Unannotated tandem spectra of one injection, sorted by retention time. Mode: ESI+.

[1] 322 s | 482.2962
mz,intensity
447.3226,4
446.3190,14
402.2918,3
401.2893,4
400.2839,10
399.2791,6
398.2761,27
366.3216,3
365.3162,25
364.3130,100
362.2967,7

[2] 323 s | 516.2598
mz,intensity
482.2785,4
481.2840,4
480.2812,16
444.3045,4
401.2766,4
400.2740,29
399.2789,24
398.2755,100
363.3013,4
362.2979,16

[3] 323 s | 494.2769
mz,intensity
459.3018,2
458.2997,8
434.2528,2
428.2701,12
427.2754,11
426.2713,46
401.2765,5
400.2733,33
399.2791,25
398.2755,100
390.2956,4
384.2604,3
363.3010,2
362.2968,10
162.0908,13
144.0782,4
102.0629,4

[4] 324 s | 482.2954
mz,intensity
480.2791,3
447.3236,3
446.3184,17
402.2957,3
401.2865,5
400.2762,18
399.2792,14
398.2760,55
366.3260,5
365.3174,22
364.3135,100
363.3008,3
362.2980,8

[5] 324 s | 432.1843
mz,intensity
432.1832,51
412.3636,3
400.2825,4
400.1984,3
399.2769,5
399.2025,7
398.2747,18
398.2039,26
397.2086,23
396.2054,100
361.2339,5
360.2283,10
352.3127,6
346.9705,6
345.9724,4
344.9698,13
340.1577,3
326.9593,4
238.1061,3
200.1540,3
199.1517,8
182.0458,6
173.0734,3
171.1146,5
170.0388,4
169.0350,16
168.0276,4
159.9673,5
137.0716,4
126.0114,9
117.9508,3
113.0020,4
110.9898,3
105.0392,5

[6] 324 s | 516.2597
mz,intensity
482.2788,4
481.2847,3
480.2809,16
444.3029,3
401.2761,5
400.2733,29
399.2794,22
398.2760,100
363.3009,3
362.2979,17
143.0707,2

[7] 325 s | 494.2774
mz,intensity
459.3016,2
458.2980,7
428.2697,11
427.2754,9
426.2721,41
401.2758,5
400.2737,31
399.2793,25
398.2755,100
390.2924,4
384.2597,3
364.3121,6
362.2981,8
162.0912,10
144.0787,2
143.0704,4
102.0625,4

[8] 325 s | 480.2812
mz,intensity
480.2854,3
447.3230,4
446.3182,14
402.2928,2
401.2902,2
400.2856,14
399.2779,6
398.2751,26
366.3260,9
365.3172,21
364.3134,100
362.2978,6
109.0743,2

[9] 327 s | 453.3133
mz,intensity
453.3131,100
223.0784,3
121.0757,4
107.0557,4
99.0508,3

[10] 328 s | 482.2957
mz,intensity
479.3146,2
479.2831,2
448.3346,2
447.3204,4
446.3179,15
402.2865,5
401.2826,2
400.2883,7
399.2752,4
398.2744,15
366.3266,10
365.3157,26
364.3141,100
362.2969,4
109.0730,2

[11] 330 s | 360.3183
mz,intensity
360.3189,31
256.2507,7
122.0712,20
106.0455,11
105.0413,100
103.0255,4
95.0550,2
79.0216,2

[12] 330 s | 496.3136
mz,intensity
493.3840,3
461.3359,7
460.3346,35
425.2966,7
402.2871,2
400.2912,8
398.2750,4
380.3355,2
379.3333,16
378.3285,66
366.3219,2
365.3166,26
364.3130,100

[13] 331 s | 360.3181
mz,intensity
360.3173,20
256.2482,5
123.0732,2
122.0701,14
106.0458,6
105.0413,100
103.0261,4
95.0565,2

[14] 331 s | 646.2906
mz,intensity
646.2859,16
644.5497,15
644.4200,16
643.4719,12
638.2809,20
637.7828,61
637.2820,75
621.7662,30
621.2664,32
609.2771,16
608.2782,24
607.7737,71
607.2703,100
594.2938,12
591.2640,39
587.2501,12
586.7495,36
586.2527,25
577.7645,12
573.2838,40
564.7714,23
564.2720,38
563.7667,62
549.2462,21
543.2476,31
542.7404,29
537.2399,14
531.2363,15
523.2357,12
521.2448,18
520.7437,29
520.2425,15
513.7356,23
506.7353,14
165.1038,12
107.0568,12

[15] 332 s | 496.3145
mz,intensity
493.3785,2
461.3412,11
460.3351,40
425.2939,5
414.3034,4
398.2762,3
397.2680,3
380.3367,4
379.3348,31
378.3286,97
366.3200,4
365.3166,31
364.3126,100
143.0718,3

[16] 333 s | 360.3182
mz,intensity
360.3182,36
256.2509,8
122.0710,24
106.0446,9
105.0416,100
103.0246,2
95.0544,3

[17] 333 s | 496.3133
mz,intensity
461.3383,9
460.3353,36
414.3063,2
398.2707,2
397.2620,4
380.3342,4
379.3340,28
378.3298,100
366.3192,2
365.3177,15
364.3131,67

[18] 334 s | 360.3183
mz,intensity
360.3186,29
256.2486,6
122.0696,15
106.0450,11
105.0411,100
103.0260,3
79.0206,2

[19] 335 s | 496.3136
mz,intensity
494.3966,2
462.3383,4
461.3383,7
460.3357,32
438.2425,2
425.2947,2
398.2726,3
381.2984,2
380.3425,5
379.3323,26
378.3297,100
365.3170,11
364.3127,45
113.0316,2
109.0731,3
105.0411,2

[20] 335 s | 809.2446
mz,intensity
809.2426,40
807.4758,2
794.2412,2
793.2418,14
792.2347,48
791.2332,100
768.2072,3
767.1980,5
760.2122,4
759.2092,10
750.1969,4
749.1857,7
733.2184,7
732.2170,27
731.2109,63
718.1588,3
717.1611,6
690.1633,5
689.1656,11
649.3066,3
631.1533,5
625.2646,2
618.1437,2
617.1386,6
590.2840,3

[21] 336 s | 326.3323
mz,intensity
326.3314,100
284.2823,1
257.2521,7
256.2494,41
172.1517,1
158.1328,2
144.1137,1
116.0789,2
102.0624,1
88.0452,2

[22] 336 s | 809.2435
mz,intensity
809.2434,34
807.5840,2
793.2394,11
792.2377,48
791.2335,100
767.1926,4
760.2130,6
759.2061,10
750.1891,3
749.1870,8
734.2127,2
733.2108,6
732.2131,31
731.2106,63
717.1581,4
690.1666,5
689.1646,9
649.3043,3
631.1539,5
589.2833,3
448.3371,3

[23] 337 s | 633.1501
mz,intensity
633.1503,100
631.4651,1
545.2451,1
432.0840,1
431.0831,2
374.0880,1
373.0900,4
372.0946,2
371.0904,1
362.0174,1
361.0155,4
360.0185,1
359.0534,1
359.0218,2
358.0593,5
357.0589,16
356.0627,8
355.0628,8
343.0068,1
302.0498,1
301.0477,6
300.0497,3
299.0502,5
286.9952,4
285.9976,3
284.9978,5
283.0405,2
282.0428,1
281.0374,1
268.9867,2
227.0222,1
226.0286,2
225.0444,5
224.0483,3
223.0466,8
73.0121,1

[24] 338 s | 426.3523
mz,intensity
426.3531,4
395.3285,11
394.3250,37
368.3340,3
367.3322,27
366.3289,100
352.3134,3
162.0908,8
144.0783,4
102.0627,5

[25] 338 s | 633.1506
mz,intensity
633.1495,100
545.2590,1
431.0834,2
374.0874,1
373.0910,3
372.0952,1
371.0939,2
362.0189,1
361.0194,4
360.0225,2
359.0588,2
359.0204,2
358.0602,4
357.0594,17
356.0620,8
355.0609,8
343.0073,1
302.0467,1
301.0481,6
300.0508,4
299.0500,6
286.9951,5
285.9966,3
284.9988,4
283.0367,1
282.0406,1
281.0393,1
268.9861,1
227.0212,2
226.0291,2
225.0411,5
224.0492,3
223.0469,7
167.0348,1
149.0206,1
73.0134,2

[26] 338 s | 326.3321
mz,intensity
326.3324,100
257.2528,7
256.2495,40
158.1309,2
144.1141,1
116.0800,1
102.0622,3
88.0445,2

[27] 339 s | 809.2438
mz,intensity
809.2435,48
793.2393,8
792.2365,43
791.2330,100
768.1967,2
767.2015,5
760.2090,4
759.2040,12
750.1895,3
749.1827,6
733.2151,5
732.2148,27
731.2105,60
718.1644,2
717.1612,4
690.1690,4
689.1616,13
649.2983,3
631.1558,5
617.1402,4
589.2841,2
449.3396,2
448.3341,5
383.1982,2
381.1815,3
366.3302,4

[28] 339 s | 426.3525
mz,intensity
426.3525,4
395.3289,10
394.3246,37
368.3363,3
367.3326,29
366.3289,100
352.3126,3
162.0908,8
144.0784,3
102.0622,5

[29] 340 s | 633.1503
mz,intensity
633.1498,100
431.0808,2
375.0766,1
374.0918,1
373.0907,3
372.0937,1
371.0929,1
361.0197,5
360.0204,2
359.0567,1
359.0207,2
358.0594,5
357.0608,17
356.0619,7
355.0624,8
343.0056,1
302.0486,1
301.0494,5
300.0519,4
299.0501,5
287.9964,1
286.9964,5
285.9980,3
284.9970,5
283.0344,2
282.0408,1
281.0404,2
266.9860,2
227.0256,2
226.0308,1
225.0441,5
224.0489,3
223.0473,7
167.0350,1
149.0217,1
73.0132,2

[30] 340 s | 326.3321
mz,intensity
326.3320,100
284.2817,1
257.2529,7
256.2498,46
172.1503,1
158.1309,2
144.1147,1
116.0793,1
102.0618,2
88.0445,2

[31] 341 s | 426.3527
mz,intensity
426.3518,4
395.3280,11
394.3248,37
368.3350,3
367.3323,28
366.3287,100
352.3125,3
162.0906,9
144.0783,4
102.0625,4

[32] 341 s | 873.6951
mz,intensity
450.3413,4
449.3385,29
448.3350,100
367.3324,13
366.3290,51

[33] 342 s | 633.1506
mz,intensity
633.1502,100
431.0840,2
374.0888,1
373.0914,3
372.0931,2
371.0925,2
361.0186,4
360.0203,2
359.0589,2
359.0201,2
358.0604,4
357.0604,16
356.0626,8
355.0614,9
343.0059,1
302.0482,1
301.0498,5
300.0510,3
299.0517,6
287.9955,1
286.9962,5
285.9979,3
284.9981,5
283.0370,2
282.0397,1
281.0387,1
268.9825,2
267.9861,1
266.9857,2
227.0257,2
226.0276,2
225.0435,4
224.0480,4
223.0470,9
167.0349,1
73.0133,2

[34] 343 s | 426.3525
mz,intensity
426.3516,4
395.3277,10
394.3249,37
380.3820,2
368.3353,3
367.3325,28
366.3288,100
352.3116,3
162.0907,9
144.0783,3
102.0625,5

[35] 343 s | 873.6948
mz,intensity
450.3421,4
449.3388,28
448.3355,100
368.3364,2
367.3326,14
366.3293,54

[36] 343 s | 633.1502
mz,intensity
633.1500,100
431.0824,2
375.0796,1
373.0905,3
372.0942,1
371.0944,2
362.0198,1
361.0193,3
360.0213,2
359.0580,1
359.0211,2
358.0602,4
357.0604,14
356.0613,8
355.0609,7
343.0063,1
302.0500,1
301.0482,5
300.0520,3
299.0516,5
286.9956,5
285.9986,3
284.9991,5
283.0359,2
282.0411,1
281.0404,1
268.9823,1
267.9872,1
266.9862,1
227.0237,2
226.0276,2
225.0423,5
224.0482,3
223.0476,7
167.0346,1
73.0133,1

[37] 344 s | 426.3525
mz,intensity
426.3521,3
395.3280,10
394.3251,36
380.3819,2
368.3354,3
367.3323,29
366.3289,100
352.3122,3
162.0909,9
144.0781,4
102.0625,4

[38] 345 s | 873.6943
mz,intensity
450.3418,4
449.3385,28
448.3351,100
367.3325,13
366.3291,50

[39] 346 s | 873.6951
mz,intensity
450.3412,4
449.3388,28
448.3350,100
367.3321,15
366.3291,58

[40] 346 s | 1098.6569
mz,intensity
675.3069,11
674.3039,43
673.3004,100

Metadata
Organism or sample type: Moorena bouillonii
Instrument: impact HD
Extract: dichloromethane-methanol (2:1)
Latitude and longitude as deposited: 13.44 N, 144.64 E
Material: cyanobacterial biomass
Shrimp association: shrimp
Setting: Guam
Study: Moorena bouillonii extracts
Accession: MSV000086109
